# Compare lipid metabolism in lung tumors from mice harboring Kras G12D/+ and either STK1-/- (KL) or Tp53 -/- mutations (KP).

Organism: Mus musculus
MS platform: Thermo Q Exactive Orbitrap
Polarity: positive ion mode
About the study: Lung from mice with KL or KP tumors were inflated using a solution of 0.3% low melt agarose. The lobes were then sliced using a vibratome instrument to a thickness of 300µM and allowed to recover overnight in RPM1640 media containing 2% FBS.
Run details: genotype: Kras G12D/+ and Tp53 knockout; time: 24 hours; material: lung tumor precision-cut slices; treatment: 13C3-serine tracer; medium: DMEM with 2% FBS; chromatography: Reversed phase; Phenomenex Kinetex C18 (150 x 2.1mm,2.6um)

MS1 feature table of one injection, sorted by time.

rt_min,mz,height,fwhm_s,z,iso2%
12.59,615.498,7.8e5,5,-,-
12.59,1484.103,6.7e5,3,-,-
12.59,1472.141,6.2e5,4,1,-
12.59,561.524,3.2e6,6,1,-
12.59,852.743,1.3e6,7,-,-
12.59,1436.104,1.1e6,5,1,71
12.59,1446.129,1.0e6,4,1,-
12.59,808.621,7.7e5,4,-,-
12.59,814.558,5.8e5,5,-,-
12.59,803.578,5.4e5,4,-,-
12.60,824.769,4.7e6,19,-,-
12.60,797.652,4.2e6,6,1,-
12.60,1454.095,3.7e6,4,1,63
12.60,632.524,3.6e6,12,-,-
12.60,575.540,3.4e6,5,1,-
12.60,747.637,1.9e6,2,-,-
12.60,956.806,1.5e6,15,-,-
12.60,1448.139,1.2e6,5,1,-
12.60,863.789,1.1e6,16,-,-
12.60,925.804,9.9e5,25,-,-
12.60,694.597,8.1e5,7,1,-
12.60,842.705,7.9e5,11,-,-
12.60,875.710,7.5e5,17,-,-
12.60,570.509,6.6e5,4,-,-
12.60,660.540,6.2e5,3,-,-
12.60,1470.130,5.5e5,8,-,-
12.61,540.503,3.7e6,5,1,-
12.61,1472.099,1.6e6,9,1,41
12.61,1466.186,1.4e6,6,1,42
12.61,1490.189,8.9e5,6,-,-
12.61,1191.810,8.5e5,4,-,-
12.61,1313.866,7.2e5,5,-,-
12.61,928.814,5.8e5,9,-,-
12.61,841.826,5.7e5,15,-,-
12.62,813.769,2.7e6,13,1,20
12.62,837.813,8.3e5,17,1,-
12.62,1428.076,8.1e5,5,-,-
12.63,1407.094,1.6e6,6,1,-
12.63,866.799,1.2e6,15,-,-
12.63,738.623,1.1e6,6,1,-
12.63,707.567,9.1e5,7,-,-
12.63,895.758,8.2e5,24,-,-
12.63,833.800,6.5e5,10,-,-
12.63,535.472,5.2e5,6,-,-
12.64,1478.095,1.9e6,5,1,90
12.64,1108.771,1.4e6,5,-,-
12.64,748.640,9.3e5,6,-,-
12.64,1457.111,9.3e5,9,-,-
12.64,591.498,8.5e5,9,-,-
12.64,1491.193,6.8e5,4,1,104
12.64,876.765,6.4e5,17,-,-
12.64,690.579,6.0e5,3,-,-
12.64,689.514,5.5e5,5,-,-
12.65,848.616,4.0e6,5,1,-
12.65,828.783,4.0e6,19,-,-
12.65,975.820,1.5e6,29,-,-
12.65,629.550,1.2e6,4,-,-
12.65,723.509,1.1e6,5,-,-
12.65,906.820,6.9e5,20,-,-
12.65,1499.164,6.7e5,12,-,-
12.65,1523.122,6.7e5,13,-,-
12.65,551.328,5.8e5,3,-,-
12.65,789.546,5.4e5,2,-,-
12.66,1342.926,5.4e6,4,1,53
12.66,779.566,2.7e6,3,-,-
12.66,865.795,2.1e6,14,-,-
12.66,563.540,1.5e6,6,-,-
12.66,1546.118,1.0e6,6,1,-
12.66,1534.208,8.4e5,17,-,-
12.66,1326.905,6.9e5,3,1,-
12.66,1608.228,5.6e5,3,-,-
12.66,1511.124,5.3e5,5,-,-
12.66,862.631,5.2e6,15,1,-
12.66,573.487,2.8e6,7,1,-
12.66,1510.205,2.1e6,6,1,-
12.66,685.435,2.1e6,5,1,-
12.66,607.391,1.5e6,4,1,-
12.66,1588.167,1.1e6,4,1,-
12.66,957.809,9.7e5,17,-,-
12.66,1542.962,5.8e5,3,-,-
12.66,830.789,5.5e5,12,-,-
12.66,845.840,5.1e5,3,-,-
12.67,798.540,2.3e6,6,-,-
12.67,1339.881,9.0e5,5,1,-
12.67,1522.117,7.9e5,16,-,-
12.67,964.780,7.6e5,7,-,-
12.67,1544.106,7.1e5,6,-,-
12.67,1230.000,6.7e5,2,-,-
12.67,1542.218,5.2e5,5,-,-
12.68,894.754,1.4e6,19,-,-
12.68,826.776,9.9e5,18,-,-
12.68,1583.218,9.3e5,10,-,-
12.68,1109.776,8.7e5,5,-,-
12.68,1552.110,8.4e5,4,1,101
12.68,722.501,8.3e5,5,-,-
12.68,788.543,7.3e5,15,-,-
12.68,1522.160,7.1e5,4,1,-
12.68,1598.209,6.5e5,6,-,-
12.68,1547.174,6.2e5,7,-,-
12.68,1500.170,5.5e5,3,-,-
12.68,1458.120,5.0e5,5,-,-
12.69,633.528,1.5e6,12,-,-
12.69,624.236,9.9e5,6,-,-
12.69,835.669,8.1e5,7,-,-
12.69,687.495,6.2e5,6,-,-
12.69,831.793,5.5e5,16,-,-
12.70,1538.152,2.1e6,6,1,-
12.70,1574.209,1.9e6,5,1,-
12.70,1508.199,1.8e6,5,1,-
12.70,665.513,1.8e6,5,1,-
12.70,1559.218,1.7e6,7,-,-
12.70,799.543,1.2e6,6,-,-
12.70,1564.167,1.1e6,10,-,-
12.70,965.784,7.4e5,5,-,-
12.70,1465.139,7.2e5,7,-,-
12.70,781.619,6.8e5,7,-,-
12.71,824.616,5.5e6,7,-,-
12.71,1483.186,9.1e5,5,1,-
12.71,835.806,8.5e5,19,-,-
12.71,1543.965,5.7e5,5,-,-
12.71,1510.121,5.5e5,8,-,-
12.72,1528.111,1.9e6,6,1,-
12.72,647.503,6.5e5,5,-,-
12.72,767.631,6.2e5,3,-,-
12.73,825.773,2.2e6,19,-,-
12.73,1134.788,1.5e6,5,1,-
12.73,611.539,1.5e6,7,-,-
12.73,810.745,1.1e6,16,-,-
12.73,1565.170,8.3e5,8,-,-
12.73,1540.165,1.7e6,12,-,-
12.73,936.750,1.2e6,12,1,-
12.73,1491.156,1.1e6,6,1,-
12.73,1572.193,6.5e5,12,-,-
12.74,1504.111,4.2e6,5,1,61
12.74,825.619,3.0e6,7,1,-
12.74,1556.199,2.1e6,5,1,-
12.74,829.786,1.8e6,21,-,-
12.74,1496.161,1.8e6,6,1,60
12.74,788.662,1.5e6,5,-,-
12.74,839.820,9.6e5,19,-,-
12.74,687.628,9.3e5,5,-,-
12.74,696.650,8.8e5,7,-,-
12.74,1486.120,8.5e5,6,-,-
12.74,1549.195,8.3e5,10,-,-
12.74,1520.104,6.3e5,17,-,-
12.75,774.540,4.4e6,7,1,-
12.75,745.669,1.9e6,16,-,-
12.75,800.556,1.7e6,6,1,-
12.75,802.575,1.4e6,6,1,-
12.75,1530.123,1.3e6,7,1,49
12.75,612.543,9.5e5,5,-,-
12.75,792.647,8.6e5,4,1,-
12.75,816.588,8.4e5,6,-,-
12.75,1601.227,7.5e5,12,-,-
12.76,641.514,1.9e6,5,1,-
12.76,1481.115,1.7e6,9,-,-
12.77,906.790,3.4e6,48,-,-
12.77,541.482,2.7e6,5,1,-
12.77,579.534,6.5e5,5,-,-
12.77,868.687,6.3e5,14,-,-
12.78,809.742,3.7e6,16,-,-
12.78,855.811,2.1e6,24,-,-
12.78,623.503,9.6e5,4,1,-
12.78,716.594,8.3e5,7,-,-
12.78,844.605,8.2e5,33,-,-
12.78,596.525,8.1e5,5,-,-
12.78,815.696,6.7e5,11,-,-
12.78,580.593,6.5e5,5,-,-
12.78,1535.219,6.5e5,6,-,-
12.78,598.604,6.2e5,5,-,-
12.78,877.795,5.6e5,3,-,-
12.78,518.369,5.2e5,4,-,-
12.78,838.817,5.1e5,5,-,-
12.79,563.464,1.7e6,5,1,-
12.79,782.650,1.7e6,8,1,-
12.79,1507.126,1.4e6,8,-,-
12.79,1541.170,1.4e6,10,-,-
12.79,853.747,9.8e5,11,-,-
12.79,1482.123,8.3e5,6,-,-
12.79,814.691,6.8e5,14,-,-
12.79,850.785,6.7e5,8,-,-
12.79,912.828,5.4e5,5,-,-
12.79,663.496,5.2e5,2,-,-
12.80,744.665,3.3e6,20,-,-
12.80,894.835,2.6e6,26,-,-
12.80,807.634,9.2e5,10,1,-
12.80,746.671,8.7e5,6,-,-
12.80,1518.177,8.6e5,12,1,-
12.80,1600.223,8.4e5,12,-,-
12.80,873.770,7.3e5,9,-,-
12.80,639.495,6.2e5,5,-,-
12.80,928.813,5.5e5,14,-,-
12.80,842.705,5.2e5,7,-,-
12.81,617.514,2.3e6,6,1,-
12.81,1584.231,1.2e6,7,-,-
12.81,839.554,5.2e5,3,-,-
12.82,1550.209,4.2e6,6,1,48
12.82,1498.120,1.9e6,6,1,-
12.82,1524.135,1.1e6,6,-,-
12.82,1508.160,7.6e5,6,1,66
